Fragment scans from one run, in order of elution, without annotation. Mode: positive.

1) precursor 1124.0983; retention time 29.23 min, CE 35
[413.3710, 100] | [992.1624, 54]

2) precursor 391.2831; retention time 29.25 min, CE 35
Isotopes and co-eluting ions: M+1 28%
[144.8528, 4] | [148.9466, 100] | [149.9485, 52] | [167.1070, 16] | [260.8979, 29] | [261.7290, 14] | [279.0617, 40] | [280.0744, 44] | [329.2823, 6] | [351.0364, 33] | [368.7169, 11] | [373.9387, 20] | [375.0312, 26]

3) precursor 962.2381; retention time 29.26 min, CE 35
[942.6694, 26] | [949.9082, 100]

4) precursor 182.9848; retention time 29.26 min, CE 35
[141.8533, 100]

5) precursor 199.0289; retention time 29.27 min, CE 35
[68.9954, 7] | [80.8877, 8] | [82.9386, 17] | [83.9381, 4] | [92.9033, 10] | [94.9511, 9] | [97.1120, 9] | [99.9496, 4] | [106.8596, 9] | [110.9489, 22] | [113.9695, 6] | [121.0082, 15] | [124.9974, 4] | [128.0317, 9] | [157.9390, 100] | [163.1179, 9] | [171.0579, 6] | [181.0667, 23]

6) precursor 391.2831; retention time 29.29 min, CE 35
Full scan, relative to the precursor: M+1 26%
[145.0775, 4] | [148.9956, 100] | [150.1259, 6] | [168.0251, 23] | [261.1473, 40] | [261.8905, 15] | [278.9861, 17] | [279.9215, 100] | [302.9382, 5] | [328.1420, 16] | [345.9606, 4] | [346.9901, 13] | [351.0571, 11] | [375.2751, 5]

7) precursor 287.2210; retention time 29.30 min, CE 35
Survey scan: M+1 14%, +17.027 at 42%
[124.9243, 39] | [172.1354, 45] | [175.1196, 39] | [186.8979, 17] | [199.1902, 100] | [201.1844, 29] | [208.8114, 16] | [222.9158, 38] | [224.9374, 70] | [226.9258, 18] | [241.0713, 26] | [246.0656, 89] | [257.1105, 45] | [259.1017, 40] | [263.9680, 24] | [268.8116, 24] | [271.0486, 37] | [280.2648, 60]

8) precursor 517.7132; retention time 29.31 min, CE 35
[367.4062, 20] | [373.8837, 16] | [391.0288, 21] | [454.3154, 49] | [457.0837, 15] | [478.1436, 21] | [479.0090, 100] | [499.3144, 50] | [501.4052, 72]

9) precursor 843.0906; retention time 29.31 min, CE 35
[797.7543, 56] | [809.1725, 39] | [811.0555, 52] | [822.8726, 26] | [834.3598, 100]

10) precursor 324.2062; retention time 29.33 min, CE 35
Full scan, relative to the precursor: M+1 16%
[268.1590, 100]

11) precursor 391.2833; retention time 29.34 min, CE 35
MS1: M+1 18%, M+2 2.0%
[149.0970, 100] | [150.0423, 62] | [166.9736, 50] | [262.0305, 15] | [278.9757, 38] | [279.9092, 17] | [283.3130, 16] | [346.9429, 9] | [349.9444, 6] | [375.3465, 11] | [380.1518, 33]

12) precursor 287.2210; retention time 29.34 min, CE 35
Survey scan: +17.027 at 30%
[158.0552, 6] | [169.8910, 23] | [174.9170, 29] | [199.2363, 34] | [205.0656, 17] | [214.0952, 58] | [214.8927, 57] | [225.0562, 100] | [231.0293, 35] | [241.1971, 92] | [245.9344, 68] | [251.2358, 8] | [258.8459, 40] | [264.7054, 16] | [270.2773, 35] | [271.1636, 59] | [275.0084, 38] | [277.6986, 67]

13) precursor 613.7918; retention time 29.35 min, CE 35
[331.2478, 20] | [552.1028, 12] | [559.3447, 32] | [595.3141, 52] | [597.2422, 28] | [604.3122, 100] | [605.8465, 92]

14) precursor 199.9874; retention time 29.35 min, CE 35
[158.8385, 100]

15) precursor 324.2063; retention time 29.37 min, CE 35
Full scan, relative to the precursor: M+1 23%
[212.1805, 3] | [268.1494, 100]

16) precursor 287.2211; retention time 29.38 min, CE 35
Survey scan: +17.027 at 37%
[124.9292, 21] | [135.1062, 22] | [169.1569, 7] | [174.9614, 8] | [199.1510, 27] | [213.1040, 7] | [223.1122, 22] | [225.1829, 12] | [227.1272, 19] | [231.2317, 20] | [245.1373, 12] | [245.9717, 31] | [250.9082, 13] | [255.1318, 17] | [259.0989, 53] | [266.7520, 14] | [269.2023, 100] | [270.2317, 7]

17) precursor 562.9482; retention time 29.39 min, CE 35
[280.0595, 81] | [308.9277, 22] | [384.1106, 14] | [466.6783, 41] | [517.0983, 37] | [518.9230, 30] | [526.6613, 66] | [544.4315, 100]

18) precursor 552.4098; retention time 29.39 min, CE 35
[279.1377, 20] | [452.0960, 25] | [494.2375, 63] | [495.5920, 33] | [506.0489, 62] | [510.6959, 100] | [516.8223, 31] | [522.9772, 18] | [525.8567, 27] | [526.6198, 9] | [533.8980, 84] | [535.6772, 70]

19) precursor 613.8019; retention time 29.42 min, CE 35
[267.0662, 58] | [341.3776, 29] | [397.0768, 30] | [411.4777, 24] | [427.3454, 77] | [446.1740, 31] | [454.9430, 98] | [500.1478, 30] | [520.2341, 72] | [552.7672, 31] | [572.7062, 27] | [589.9330, 100] | [595.2057, 53]

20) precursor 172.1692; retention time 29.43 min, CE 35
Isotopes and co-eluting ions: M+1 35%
[89.8643, 5] | [100.0042, 7] | [116.1160, 5] | [136.0461, 33] | [150.9569, 11] | [152.0157, 15] | [154.0130, 100] | [154.9500, 15]

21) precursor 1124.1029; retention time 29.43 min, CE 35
[572.5792, 100]

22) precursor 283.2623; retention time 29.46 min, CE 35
[88.9490, 4] | [109.1101, 7] | [133.0085, 8] | [135.0531, 14] | [149.1181, 5] | [155.1935, 4] | [162.9995, 4] | [165.0757, 8] | [176.9988, 23] | [195.1879, 5] | [213.1714, 4] | [225.2124, 4] | [236.9731, 5] | [239.2064, 6] | [241.2289, 16] | [241.9531, 9] | [247.2083, 38] | [265.2311, 100]

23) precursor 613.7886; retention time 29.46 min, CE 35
[260.0355, 26] | [309.2578, 57] | [415.1104, 18] | [532.6907, 11] | [558.9708, 45] | [559.7669, 100] | [570.7852, 27] | [577.3321, 34] | [585.6953, 12] | [595.1090, 28]

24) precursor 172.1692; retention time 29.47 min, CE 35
[98.0958, 4] | [130.8461, 100] | [154.0211, 17] | [154.9126, 3] | [160.0074, 4] | [162.8680, 6]

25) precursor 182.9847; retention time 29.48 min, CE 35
[141.8349, 100]

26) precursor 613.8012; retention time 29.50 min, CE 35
[255.2793, 30] | [504.2197, 27] | [543.2383, 19] | [571.0211, 43] | [585.5693, 31] | [595.6304, 100] | [598.0389, 67]

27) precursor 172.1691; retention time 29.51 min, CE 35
[70.9658, 9] | [88.9777, 31] | [112.9368, 15] | [131.8681, 4] | [135.9619, 14] | [144.1816, 6] | [148.8874, 9] | [150.9649, 15] | [153.9938, 100] | [155.0210, 18]

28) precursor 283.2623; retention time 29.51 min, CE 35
[80.9947, 4] | [94.9153, 4] | [109.0948, 4] | [129.0239, 4] | [132.9544, 7] | [135.1203, 5] | [165.0139, 7] | [170.9409, 6] | [177.1025, 5] | [199.1367, 6] | [209.0447, 5] | [236.9743, 7] | [238.2083, 4] | [239.1529, 5] | [241.2227, 8] | [242.0985, 3] | [255.1353, 6] | [265.2386, 100]

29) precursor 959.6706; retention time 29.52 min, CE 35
[941.3093, 100]

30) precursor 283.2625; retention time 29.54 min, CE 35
[95.1329, 3] | [134.8690, 11] | [151.1929, 7] | [176.9386, 13] | [191.0239, 3] | [213.1119, 9] | [229.1870, 14] | [237.0975, 9] | [239.3027, 8] | [241.1174, 10] | [241.8815, 8] | [247.2199, 36] | [255.1237, 17] | [265.1957, 100] | [266.1439, 13] | [267.1203, 4]

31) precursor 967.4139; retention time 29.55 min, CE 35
[606.9949, 57] | [626.1526, 81] | [853.2187, 97] | [859.1454, 65] | [921.4567, 100]

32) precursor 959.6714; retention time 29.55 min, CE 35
[690.7269, 100]

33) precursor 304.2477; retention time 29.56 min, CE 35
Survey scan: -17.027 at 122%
[113.1234, 42] | [198.8554, 10] | [258.8450, 11] | [262.9446, 85] | [272.8539, 11] | [286.9912, 100]

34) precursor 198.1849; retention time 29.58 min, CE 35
[68.9724, 22] | [71.9059, 20] | [80.9064, 26] | [82.9258, 100] | [85.8964, 23] | [92.9498, 46] | [94.9856, 41] | [97.0139, 65] | [100.0330, 18] | [107.0044, 34] | [110.9789, 45] | [113.9769, 25] | [121.0203, 39] | [123.0808, 12] | [128.0284, 38] | [142.1007, 18] | [156.9967, 26] | [180.1248, 48]

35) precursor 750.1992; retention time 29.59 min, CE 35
[508.1533, 24] | [686.4235, 46] | [700.1531, 100] | [703.4687, 52] | [705.9539, 17] | [722.8134, 50] | [732.6400, 27]

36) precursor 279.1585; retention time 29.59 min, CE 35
[148.9691, 12] | [166.8746, 14] | [205.0103, 100] | [223.1799, 8] | [232.8777, 4] | [261.0324, 20]

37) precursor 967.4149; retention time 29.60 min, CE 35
[656.4348, 61] | [736.9720, 35] | [785.2067, 70] | [857.9743, 22] | [929.0850, 16] | [933.4613, 26] | [942.4612, 100]

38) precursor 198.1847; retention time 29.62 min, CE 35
[69.0431, 25] | [72.0343, 18] | [80.9652, 38] | [82.9521, 72] | [85.9219, 20] | [92.9778, 49] | [95.0085, 26] | [96.9890, 100] | [100.0414, 52] | [107.0288, 90] | [109.0888, 29] | [110.8767, 44] | [114.0620, 27] | [121.0244, 59] | [125.0470, 14] | [134.9623, 15] | [138.9533, 23] | [180.0806, 52]

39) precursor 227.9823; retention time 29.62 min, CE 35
[159.0817, 4] | [186.9396, 100] | [210.1659, 6] | [211.0508, 3]

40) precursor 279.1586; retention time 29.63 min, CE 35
[122.8437, 3] | [147.0422, 10] | [148.9549, 84] | [154.8850, 6] | [166.9630, 100] | [181.1031, 6] | [214.8628, 4] | [221.1742, 24] | [224.1180, 3] | [233.1822, 20] | [237.7643, 31] | [261.1436, 55]

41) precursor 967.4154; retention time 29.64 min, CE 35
[785.0152, 100] | [890.5629, 23] | [928.5356, 93] | [957.6784, 76]

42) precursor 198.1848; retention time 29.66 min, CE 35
[69.0639, 21] | [80.9346, 39] | [82.9537, 90] | [85.9092, 20] | [93.0163, 26] | [94.9912, 46] | [97.0567, 100] | [100.0676, 33] | [106.9457, 48] | [111.0105, 46] | [114.1224, 25] | [121.0111, 72] | [124.8957, 39] | [128.1389, 21] | [156.1470, 39] | [156.9362, 32] | [162.9652, 30] | [180.0558, 62]

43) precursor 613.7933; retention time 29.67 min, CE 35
[415.2766, 10] | [481.5508, 27] | [524.1957, 9] | [563.6795, 58] | [571.8262, 26] | [578.0859, 56] | [592.3571, 75] | [596.0038, 38] | [604.8168, 100]

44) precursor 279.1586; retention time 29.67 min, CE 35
[148.9733, 12] | [166.9185, 13] | [203.2509, 3] | [204.8181, 100] | [237.7582, 7] | [243.2012, 4] | [258.2917, 5] | [261.2161, 6]

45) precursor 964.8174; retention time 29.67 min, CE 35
[278.3216, 86] | [380.4474, 100] | [617.8857, 81] | [912.1877, 70] | [937.1748, 44] | [942.7702, 35]

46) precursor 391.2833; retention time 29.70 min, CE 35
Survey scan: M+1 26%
[129.8487, 10] | [149.0546, 100] | [150.0828, 47] | [167.0700, 44] | [168.0206, 18] | [176.1921, 4] | [244.0706, 3] | [251.1490, 9] | [279.0183, 23] | [279.9624, 45] | [337.9783, 5] | [346.3279, 7] | [347.0515, 6] | [348.3014, 13] | [360.8014, 7] | [365.0055, 7] | [374.0703, 11] | [375.1947, 15]

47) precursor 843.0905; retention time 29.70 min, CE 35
[514.0742, 21] | [582.9954, 23] | [824.7902, 100]

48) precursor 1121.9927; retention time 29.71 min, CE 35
[454.3051, 8] | [534.3729, 9] | [656.3664, 4] | [746.0820, 4] | [766.1163, 14] | [777.8512, 4] | [790.1967, 18] | [857.9359, 11] | [878.1793, 24] | [879.2876, 5] | [890.0844, 63] | [970.2821, 9] | [990.1471, 100] | [991.1323, 41] | [1103.0557, 8] | [1122.0044, 80]

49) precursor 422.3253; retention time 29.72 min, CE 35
[189.0647, 4] | [330.3149, 6] | [376.3410, 3] | [377.0326, 4] | [380.8782, 28] | [390.9510, 100] | [401.0942, 19] | [404.1870, 4] | [408.3822, 7]

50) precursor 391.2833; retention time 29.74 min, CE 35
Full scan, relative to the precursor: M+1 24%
[148.9644, 100] | [150.0979, 29] | [166.9015, 41] | [167.9004, 36] | [203.8979, 6] | [234.1035, 5] | [240.8867, 4] | [279.0358, 54] | [280.0656, 63] | [330.2764, 9] | [346.1742, 7] | [346.8464, 9] | [348.8072, 4] | [351.1931, 30] | [366.8283, 12] | [374.1328, 11] | [374.8717, 9] | [377.9476, 9]

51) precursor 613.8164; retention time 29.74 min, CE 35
[235.0986, 100] | [357.2098, 29] | [404.2932, 19] | [483.1761, 31] | [509.3658, 25] | [560.0153, 17] | [567.9176, 79] | [595.3528, 39] | [596.0723, 63]

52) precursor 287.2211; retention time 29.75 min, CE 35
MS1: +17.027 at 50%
[99.1070, 14] | [131.0806, 20] | [151.1599, 18] | [163.1546, 11] | [174.8835, 7] | [177.0375, 16] | [183.0036, 19] | [188.0942, 8] | [199.0806, 25] | [214.2407, 9] | [224.8355, 37] | [228.0935, 14] | [241.0127, 13] | [244.9621, 34] | [246.0577, 23] | [260.2957, 9] | [266.8746, 22] | [269.2062, 100]

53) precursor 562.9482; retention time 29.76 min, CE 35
[342.0604, 90] | [462.3475, 36] | [520.9286, 82] | [545.1962, 100] | [546.4362, 22]

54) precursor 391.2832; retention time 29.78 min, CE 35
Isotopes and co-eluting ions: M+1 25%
[116.8800, 6] | [148.9666, 100] | [149.9585, 66] | [166.9507, 42] | [167.9290, 13] | [227.0938, 10] | [261.7223, 7] | [264.9230, 10] | [276.1606, 10] | [279.0398, 45] | [279.9655, 68] | [314.7309, 22] | [330.1962, 6] | [332.9124, 10] | [346.0192, 6] | [347.0589, 8] | [383.0838, 12] | [388.4284, 16]

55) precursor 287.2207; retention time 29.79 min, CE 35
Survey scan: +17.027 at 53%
[123.1550, 35] | [124.9645, 15] | [153.0832, 10] | [163.0865, 35] | [199.1278, 69] | [223.0157, 45] | [224.9457, 39] | [226.0963, 31] | [231.1785, 17] | [245.1292, 38] | [246.0522, 33] | [268.9661, 100]

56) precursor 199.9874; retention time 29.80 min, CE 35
[158.9300, 100] | [182.0168, 4]

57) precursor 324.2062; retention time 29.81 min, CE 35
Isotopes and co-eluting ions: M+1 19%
[212.1141, 4] | [268.1631, 100]

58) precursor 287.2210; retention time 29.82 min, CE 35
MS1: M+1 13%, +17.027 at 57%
[135.1578, 19] | [147.0897, 43] | [154.8077, 14] | [165.0921, 29] | [169.0357, 19] | [174.9372, 23] | [189.0086, 14] | [191.1372, 46] | [199.2063, 69] | [222.9682, 36] | [229.0389, 20] | [241.1094, 53] | [245.7520, 58] | [251.1717, 68] | [258.8458, 48] | [269.2541, 100] | [270.2729, 49] | [271.0173, 50]

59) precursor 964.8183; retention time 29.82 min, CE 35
[750.5096, 85] | [831.5370, 100] | [923.2740, 59]

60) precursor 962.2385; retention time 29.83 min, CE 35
[915.5440, 28] | [944.2971, 100]

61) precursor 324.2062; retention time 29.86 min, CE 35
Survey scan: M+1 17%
[268.1569, 100]

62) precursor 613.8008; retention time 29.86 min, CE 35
[415.4845, 55] | [418.8952, 73] | [427.4635, 80] | [549.6318, 39] | [559.0406, 20] | [577.1874, 69] | [595.2602, 100]

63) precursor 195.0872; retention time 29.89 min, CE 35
[133.0567, 14] | [137.9850, 100] | [139.0395, 4] | [151.1019, 5] | [153.8529, 9] | [177.0949, 10]

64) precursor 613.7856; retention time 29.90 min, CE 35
[355.3623, 33] | [356.0539, 18] | [373.0989, 11] | [455.3621, 11] | [552.0948, 65] | [567.8927, 35] | [572.0417, 22] | [587.4612, 59] | [588.8709, 100] | [596.0091, 55] | [609.4162, 29]

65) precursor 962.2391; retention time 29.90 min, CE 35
[915.8692, 100]

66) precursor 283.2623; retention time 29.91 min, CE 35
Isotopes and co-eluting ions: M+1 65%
[83.0538, 3] | [109.0385, 13] | [111.0976, 13] | [121.1078, 7] | [132.9184, 6] | [135.1299, 16] | [148.9648, 10] | [176.9689, 20] | [212.8248, 11] | [237.0211, 12] | [239.1848, 5] | [241.1030, 34] | [242.0180, 21] | [243.0758, 4] | [252.8672, 4] | [254.7668, 8] | [262.9529, 11] | [265.2336, 100]

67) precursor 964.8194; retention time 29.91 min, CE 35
[828.8226, 9] | [914.4086, 40] | [929.8513, 100]

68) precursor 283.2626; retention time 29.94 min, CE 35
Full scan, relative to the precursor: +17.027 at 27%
[109.1237, 3] | [132.9473, 6] | [135.0427, 15] | [151.0697, 3] | [165.1915, 8] | [167.0390, 3] | [177.1141, 11] | [205.2159, 5] | [213.0555, 8] | [223.9566, 3] | [238.9924, 8] | [242.0550, 30] | [247.2648, 32] | [254.8040, 7] | [259.8138, 5] | [265.1839, 100] | [266.9509, 8] | [268.1370, 5]

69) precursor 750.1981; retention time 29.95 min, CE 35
[461.2231, 29] | [732.2745, 100] | [744.0270, 50]

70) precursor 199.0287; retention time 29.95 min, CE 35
[59.0140, 3] | [66.9029, 5] | [80.9748, 17] | [83.0144, 18] | [85.8947, 4] | [93.1078, 14] | [93.9037, 7] | [94.9712, 28] | [96.9360, 8] | [107.0263, 7] | [108.0301, 5] | [110.9833, 18] | [121.0856, 7] | [135.1567, 11] | [155.0438, 5] | [157.9364, 100] | [171.1817, 17] | [180.8569, 20]

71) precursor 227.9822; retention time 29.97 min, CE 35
[186.8598, 100]

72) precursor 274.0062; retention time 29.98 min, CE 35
[149.0809, 71] | [186.8477, 24] | [203.2148, 13] | [228.2431, 31] | [229.8933, 54] | [232.9953, 12] | [246.0114, 99] | [250.9322, 27] | [256.1921, 100] | [256.8885, 20]

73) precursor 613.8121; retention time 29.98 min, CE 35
[341.1313, 39] | [353.3602, 90] | [356.1526, 16] | [409.2728, 14] | [457.2632, 33] | [526.0969, 75] | [552.2758, 10] | [560.9731, 28] | [567.1680, 100] | [577.1302, 81] | [595.2383, 13]

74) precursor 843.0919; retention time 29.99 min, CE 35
[741.3992, 100] | [770.8024, 39] | [783.7643, 29]

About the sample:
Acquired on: LTQ-FT (Thermo Fisher Scientific)
Run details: a blank or control run
Project: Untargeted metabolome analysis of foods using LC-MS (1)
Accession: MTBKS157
